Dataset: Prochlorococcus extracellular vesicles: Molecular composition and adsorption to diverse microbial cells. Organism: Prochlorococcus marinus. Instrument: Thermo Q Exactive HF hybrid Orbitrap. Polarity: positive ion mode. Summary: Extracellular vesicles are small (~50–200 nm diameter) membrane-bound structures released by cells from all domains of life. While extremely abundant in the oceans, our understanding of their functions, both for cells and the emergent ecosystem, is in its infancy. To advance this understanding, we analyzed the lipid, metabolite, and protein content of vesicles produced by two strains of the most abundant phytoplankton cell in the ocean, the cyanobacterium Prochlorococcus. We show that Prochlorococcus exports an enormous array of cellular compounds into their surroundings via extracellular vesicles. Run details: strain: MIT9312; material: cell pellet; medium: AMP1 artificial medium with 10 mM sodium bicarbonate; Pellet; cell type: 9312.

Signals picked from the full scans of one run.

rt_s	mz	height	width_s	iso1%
263	219.134	6.4e4	58	-
263	215.139	6.2e4	78	-
263	407.374	5.6e4	14	-
265	181.127	1.1e5	8	-
267	112.062	5.4e4	24	-
269	188.093	2.1e5	110	-
269	194.067	1.3e5	21	-
269	206.104	1.2e5	33	-
269	408.368	7.7e4	193	-
269	164.101	7.0e4	22	-
269	196.108	5.8e4	32	-
269	86.097	5.5e4	15	-
270	233.141	2.2e5	12	-
270	84.058	6.0e4	135	-
270	464.184	5.7e4	10	-
270	235.139	7.3e4	11	-
270	200.093	5.8e4	103	-
274	250.129	2.0e5	111	-
274	268.139	1.3e5	107	-
274	803.559	5.6e4	47	-
274	245.150	5.5e4	14	-
275	117.103	1.2e5	12	-
275	122.547	5.4e4	65	-
276	165.139	5.8e4	95	-
277	148.993	1.4e5	249	-
277	138.092	5.6e4	144	-
278	225.197	1.3e5	158	-
278	141.055	7.0e4	49	-
279	335.978	1.3e5	245	-
280	444.271	8.4e4	240	-
280	419.125	5.8e4	15	-
281	314.108	9.6e4	114	-
282	587.453	1.3e5	132	-
282	432.238	5.9e4	27	-
282	436.152	5.4e4	39	-
284	81.045	1.8e5	400	-
284	95.044	9.1e4	84	-
284	115.051	5.5e4	20	-
285	340.882	1.0e5	31	-
286	289.068	1.3e5	34	-
